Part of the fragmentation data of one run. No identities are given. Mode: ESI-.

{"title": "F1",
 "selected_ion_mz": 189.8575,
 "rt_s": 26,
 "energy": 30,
 "peak_mz": [61.9871, 143.8642, 161.8750, 189.8575],
 "int": [19, 100, 46, 14]}

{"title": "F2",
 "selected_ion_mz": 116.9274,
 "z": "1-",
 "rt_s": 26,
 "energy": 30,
 "peak_mz": [51.9405, 73.0284, 99.9247, 116.9275],
 "int": [1, 2, 16, 100]}

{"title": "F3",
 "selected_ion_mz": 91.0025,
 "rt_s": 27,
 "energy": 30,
 "peak_mz": [57.4416, 57.8435, 88.1754],
 "int": [86, 100, 87]}

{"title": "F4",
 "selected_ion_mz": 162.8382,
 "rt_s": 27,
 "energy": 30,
 "peak_mz": [61.9870, 162.8383],
 "int": [17, 100]}

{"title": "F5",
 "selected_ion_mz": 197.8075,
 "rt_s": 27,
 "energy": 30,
 "peak_mz": [61.9870, 160.8413, 162.8383, 197.8075],
 "int": [4, 33, 90, 100]}

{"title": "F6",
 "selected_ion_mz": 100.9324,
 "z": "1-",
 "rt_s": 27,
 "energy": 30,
 "peak_mz": [73.0281, 100.9324],
 "int": [2, 100]}

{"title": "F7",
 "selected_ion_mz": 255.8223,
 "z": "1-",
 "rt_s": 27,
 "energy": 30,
 "peak_mz": [219.8452, 255.8219],
 "int": [100, 5]}

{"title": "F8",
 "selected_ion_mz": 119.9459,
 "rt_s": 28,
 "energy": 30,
 "peak_mz": [61.9870],
 "int": [100]}

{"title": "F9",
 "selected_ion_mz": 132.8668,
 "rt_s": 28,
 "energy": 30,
 "peak_mz": [71.0126, 115.0025, 132.8669],
 "int": [3, 8, 100]}

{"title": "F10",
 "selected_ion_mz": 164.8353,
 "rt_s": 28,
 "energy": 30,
 "peak_mz": [61.9870, 75.0073, 121.0288, 164.8355],
 "int": [4, 1, 6, 100]}

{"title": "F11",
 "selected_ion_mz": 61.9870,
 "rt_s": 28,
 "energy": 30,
 "peak_mz": [61.9870],
 "int": [100]}

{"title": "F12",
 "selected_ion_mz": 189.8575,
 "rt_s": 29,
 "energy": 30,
 "peak_mz": [61.9870, 143.8643, 161.8751, 189.8581],
 "int": [17, 100, 44, 14]}

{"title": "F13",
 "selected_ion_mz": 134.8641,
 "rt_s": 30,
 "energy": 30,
 "peak_mz": [62.8613, 66.8712, 73.2178, 134.8644],
 "int": [1, 1, 1, 100]}

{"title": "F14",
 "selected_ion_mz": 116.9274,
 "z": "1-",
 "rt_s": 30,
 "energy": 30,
 "peak_mz": [73.0281, 99.9247, 116.9274],
 "int": [1, 14, 100]}

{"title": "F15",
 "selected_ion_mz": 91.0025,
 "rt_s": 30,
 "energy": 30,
 "peak_mz": [55.6324],
 "int": [100]}

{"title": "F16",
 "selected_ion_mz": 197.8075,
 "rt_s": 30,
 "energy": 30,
 "peak_mz": [141.9122, 153.8992, 160.8414, 162.8383, 197.8075],
 "int": [4, 4, 35, 89, 100]}

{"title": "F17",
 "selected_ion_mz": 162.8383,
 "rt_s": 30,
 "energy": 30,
 "peak_mz": [61.9871, 162.8384],
 "int": [18, 100]}

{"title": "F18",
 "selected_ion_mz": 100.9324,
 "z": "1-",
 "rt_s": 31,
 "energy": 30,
 "peak_mz": [54.0010, 73.0282, 100.9324],
 "int": [1, 1, 100]}

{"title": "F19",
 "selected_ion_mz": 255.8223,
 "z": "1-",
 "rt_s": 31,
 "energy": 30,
 "peak_mz": [219.8453, 255.8221],
 "int": [100, 5]}

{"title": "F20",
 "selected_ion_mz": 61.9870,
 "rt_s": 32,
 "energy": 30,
 "peak_mz": [61.9870],
 "int": [100]}

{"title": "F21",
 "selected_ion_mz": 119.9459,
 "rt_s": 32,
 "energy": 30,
 "peak_mz": [61.9871],
 "int": [100]}

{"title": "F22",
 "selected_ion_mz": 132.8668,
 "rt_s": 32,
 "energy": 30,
 "peak_mz": [71.0127, 91.0795, 115.0024, 132.8668],
 "int": [3, 1, 7, 100]}

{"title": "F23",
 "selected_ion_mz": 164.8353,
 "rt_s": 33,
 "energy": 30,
 "peak_mz": [61.9869, 63.9916, 75.0074, 121.0283, 164.8355],
 "int": [7, 1, 1, 9, 100]}

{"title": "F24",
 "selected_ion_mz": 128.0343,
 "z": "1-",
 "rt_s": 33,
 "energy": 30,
 "peak_mz": [74.2021, 128.0343],
 "int": [2, 100]}

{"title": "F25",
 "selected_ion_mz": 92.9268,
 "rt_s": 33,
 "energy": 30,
 "peak_mz": [51.9477, 58.0025, 60.0638, 60.9508, 60.9714, 63.0689, 65.8894, 71.0774, 72.0147, 84.9668, 87.0108, 89.9383, 91.1120, 92.9268],
 "int": [11, 10, 9, 10, 10, 8, 9, 9, 11, 11, 8, 13, 9, 100]}

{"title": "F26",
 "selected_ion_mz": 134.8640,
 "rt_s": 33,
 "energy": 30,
 "peak_mz": [54.7178, 55.2240, 134.8644],
 "int": [2, 1, 100]}

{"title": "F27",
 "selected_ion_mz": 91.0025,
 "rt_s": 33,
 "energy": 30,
 "peak_mz": [50.0302, 50.9232, 56.0225, 61.0680, 74.0822, 76.0550, 76.9027, 79.9940, 82.0096, 83.9270],
 "int": [85, 79, 79, 88, 77, 100, 88, 77, 84, 90]}

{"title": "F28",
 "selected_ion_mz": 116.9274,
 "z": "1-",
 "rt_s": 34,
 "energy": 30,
 "peak_mz": [73.0283, 99.9246, 116.9274],
 "int": [2, 18, 100]}

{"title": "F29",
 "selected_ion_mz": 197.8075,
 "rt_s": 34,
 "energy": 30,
 "peak_mz": [61.9871, 160.8414, 162.8383, 197.8075],
 "int": [3, 27, 74, 100]}

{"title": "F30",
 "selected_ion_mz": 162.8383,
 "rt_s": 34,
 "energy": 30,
 "peak_mz": [61.9870, 162.8383],
 "int": [24, 100]}

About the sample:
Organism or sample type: Arabidopsis thaliana
MS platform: Thermo Q Exactive HF hybrid Orbitrap
Material: plant tissue
Method: HILIC amide, negative mode
Study: Arabidopsis Nit1 knockout metabolomics
